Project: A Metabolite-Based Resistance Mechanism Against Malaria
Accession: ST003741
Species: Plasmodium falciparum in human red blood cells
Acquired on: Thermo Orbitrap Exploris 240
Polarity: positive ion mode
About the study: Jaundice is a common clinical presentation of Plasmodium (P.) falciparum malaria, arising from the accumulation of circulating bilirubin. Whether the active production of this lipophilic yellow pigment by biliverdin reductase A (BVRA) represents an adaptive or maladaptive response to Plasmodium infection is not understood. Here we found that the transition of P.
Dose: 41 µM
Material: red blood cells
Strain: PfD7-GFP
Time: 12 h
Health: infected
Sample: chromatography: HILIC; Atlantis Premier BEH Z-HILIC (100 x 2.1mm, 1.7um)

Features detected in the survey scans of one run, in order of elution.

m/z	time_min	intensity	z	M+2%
891.4686	14.56	7.3e4	-	-
756.4490	14.56	6.1e4	-	-
850.5601	14.56	6.1e4	-	-
838.2182	14.57	1.2e5	1	-
889.6451	14.57	9.9e4	-	-
796.1037	14.57	9.9e4	-	-
846.9427	14.57	9.8e4	-	-
799.8925	14.57	9.0e4	-	-
891.2955	14.57	8.8e4	-	-
885.6880	14.57	8.8e4	-	-
838.8875	14.57	8.2e4	3	-
892.4105	14.57	6.4e4	-	-
839.6653	14.57	5.7e4	-	-
245.2332	14.59	1.5e5	-	-
757.0007	14.59	1.4e5	-	-
893.5298	14.59	1.2e5	1	-
842.2215	14.59	1.0e5	-	-
759.2004	14.59	9.3e4	2	-
850.2227	14.59	9.1e4	-	-
799.9968	14.59	8.9e4	-	-
840.7770	14.59	8.7e4	-	-
845.8287	14.59	6.1e4	-	-
886.5268	14.59	6.1e4	-	-
799.2640	14.60	3.6e5	-	-
844.5518	14.60	1.4e5	-	-
796.3672	14.60	1.2e5	-	-
892.2344	14.60	1.1e5	-	-
802.2613	14.60	1.0e5	-	-
888.1738	14.60	1.0e5	-	-
838.3297	14.60	6.8e4	1	-
757.6518	14.60	6.6e4	-	-
893.7607	14.60	6.5e4	-	-
842.3881	14.62	1.3e5	-	-
844.7743	14.62	1.1e5	-	-
846.6636	14.62	1.0e5	-	-
839.8323	14.62	9.8e4	-	-
891.8794	14.62	9.2e4	-	-
805.6881	14.62	7.4e4	-	-
891.6449	14.62	6.9e4	-	-
793.1025	14.64	9.2e4	-	-
890.0572	14.64	8.9e4	-	-
799.8395	14.64	8.4e4	-	-
850.1692	14.64	7.5e4	-	-
234.1808	14.65	2.6e5	-	-
759.6520	14.65	1.4e5	-	-
798.4744	14.65	9.9e4	-	-
891.5276	14.65	8.1e4	-	-
892.4696	14.65	7.7e4	-	-
857.1675	14.67	1.6e5	-	-
793.9969	14.67	1.1e5	-	-
723.2392	14.67	1.0e5	-	-
893.8776	14.67	8.7e4	-	-
894.2322	14.67	8.5e4	-	-
798.5783	14.67	8.2e4	-	-
794.9467	14.67	7.5e4	-	-
841.9426	14.67	6.8e4	-	-
889.2326	14.67	6.5e4	-	-
759.0991	14.67	6.0e4	-	-
798.6839	14.67	6.0e4	-	-
844.7190	14.68	9.2e4	-	-
839.0537	14.68	6.0e4	2	-
839.1648	14.68	5.7e4	-	-
842.5545	14.70	1.7e5	-	-
802.3664	14.70	8.7e4	-	-
688.5022	14.70	8.4e4	-	-
891.5876	14.70	8.0e4	-	-
896.6434	14.71	1.4e5	-	-
723.3358	14.73	1.4e5	-	-
342.1388	14.73	1.3e5	-	-
800.5245	14.73	9.9e4	-	-
893.7597	14.73	7.9e4	-	-
798.0525	14.73	7.9e4	-	-
794.9974	14.73	5.7e4	-	-
838.7193	14.74	1.3e5	-	-
892.5861	14.74	1.0e5	-	-
894.3483	14.74	8.7e4	-	-
797.7896	14.74	7.6e4	-	-
887.1145	14.74	6.7e4	-	-
840.2201	14.76	1.5e5	-	-
846.5528	14.76	1.2e5	-	-
800.2064	14.76	1.2e5	-	-
760.0975	14.76	1.1e5	-	-
892.2925	14.76	8.0e4	-	-
889.5865	14.76	7.4e4	-	-
427.0944	14.77	5.2e5	1	-
721.0965	14.77	1.2e5	-	-
894.4079	14.77	1.1e5	-	-
797.8954	14.77	9.9e4	-	-
892.3518	14.77	9.1e4	-	-
800.2606	14.77	8.4e4	-	-
760.1982	14.77	7.7e4	-	-
794.2613	14.77	7.4e4	-	-
431.1015	14.79	2.7e5	-	-
449.0763	14.79	7.4e4	-	-
839.4970	14.81	1.6e5	-	-
797.9474	14.81	1.6e5	-	-
894.2891	14.81	1.3e5	-	-
841.9437	14.81	1.1e5	-	-
842.9977	14.81	1.0e5	-	-
850.4473	14.81	1.0e5	-	-
798.1578	14.81	8.9e4	-	-
888.1145	14.81	8.8e4	-	-
888.2323	14.81	8.3e4	-	-
889.9985	14.82	1.2e5	-	-
840.1644	14.82	1.1e5	-	-
798.2629	14.82	9.9e4	-	-
843.1094	14.82	7.5e4	-	-
796.0525	14.82	7.1e4	-	-
844.1093	14.84	1.1e5	-	-
891.8214	14.84	9.0e4	-	-
837.2736	14.84	8.1e4	-	-
837.9415	14.84	7.4e4	-	-
850.2224	14.84	7.3e4	-	-
847.1096	14.85	9.8e4	-	-
798.6315	14.85	9.0e4	-	-
758.5999	14.85	7.3e4	-	-
794.5770	14.85	6.9e4	-	-
850.5037	14.85	6.1e4	-	-
845.6626	14.87	9.1e4	-	-
794.1022	14.87	8.8e4	-	-
895.5824	14.87	7.2e4	-	-
844.8855	14.87	6.7e4	-	-
887.2326	14.87	6.4e4	-	-
890.1147	14.87	6.0e4	-	-
723.2869	14.88	1.4e5	-	-
841.9997	14.88	1.3e5	-	-
723.4309	14.88	1.2e5	-	-
892.1748	14.88	1.1e5	-	-
794.7874	14.88	9.7e4	-	-
797.6330	14.88	8.7e4	-	-
850.3346	14.88	8.0e4	-	-
721.4782	14.88	7.7e4	-	-
805.4217	14.88	6.8e4	-	-
848.5500	14.88	6.4e4	-	-
375.3210	14.90	1.3e5	-	-
843.2745	14.90	1.1e5	-	-
896.2906	14.90	8.7e4	-	-
846.9971	14.90	7.9e4	-	-
802.3145	14.90	7.2e4	-	-
850.1098	14.90	6.7e4	-	-
839.7204	14.91	1.2e5	-	-
721.5265	14.91	1.1e5	-	-
794.2618	14.91	7.2e4	-	-
759.7512	14.91	6.7e4	-	-
885.4654	14.91	6.3e4	-	-
758.6496	14.91	5.8e4	-	-
723.3828	14.93	1.7e5	-	-
721.4304	14.93	1.5e5	-	-
798.0002	14.93	1.2e5	-	-
844.0006	14.93	1.1e5	-	-
839.6647	14.93	1.1e5	-	-
796.0515	14.93	9.8e4	-	-
800.5252	14.93	7.6e4	-	-
799.8398	14.93	7.3e4	-	-
847.0529	14.93	7.2e4	-	-
892.2306	14.93	7.1e4	-	-
857.8685	14.93	7.1e4	-	-
850.5589	14.93	7.1e4	-	-
759.4013	14.94	2.7e5	-	-
892.8209	14.94	8.2e4	-	-
723.1443	14.94	7.3e4	-	-
805.4767	14.94	7.1e4	-	-
892.7619	14.94	6.5e4	-	-
796.1576	14.96	1.7e5	-	-
794.0480	14.96	7.2e4	-	-
840.2766	14.98	2.0e5	-	-
857.0669	14.98	1.4e5	-	-
838.1088	14.98	1.2e5	-	-
893.5870	14.98	1.2e5	-	-
795.4732	14.98	1.1e5	-	-
756.5494	14.98	1.0e5	-	-
799.7889	14.98	9.9e4	-	-
755.0485	14.98	8.9e4	-	-
882.5773	14.98	7.4e4	-	-
801.2606	14.98	6.7e4	-	-
395.1224	14.99	1.6e5	-	-
844.3292	14.99	1.5e5	-	-
896.4680	14.99	1.1e5	-	-
894.3493	14.99	1.0e5	-	-
757.7027	14.99	8.1e4	-	-
837.3853	14.99	7.6e4	2	-
889.8809	15.01	2.3e5	-	-
846.7754	15.01	1.3e5	-	-
846.8852	15.01	1.3e5	1	-
887.2902	15.01	1.2e5	-	-
797.8943	15.01	1.2e5	-	-
723.4784	15.01	1.1e5	-	-
839.5513	15.01	8.0e4	-	-
892.4116	15.01	7.3e4	-	-
896.9377	15.01	7.2e4	-	-
167.0125	15.02	4.0e5	-	-
74.0955	15.02	1.9e5	-	-
842.8884	15.02	1.4e5	-	-
798.8936	15.02	1.1e5	-	-
843.1093	15.02	1.1e5	-	-
840.1083	15.02	9.0e4	-	-
850.1680	15.02	8.1e4	-	-
888.7610	15.02	6.9e4	-	-
721.3830	15.04	2.9e5	-	-
793.9970	15.04	1.4e5	-	-
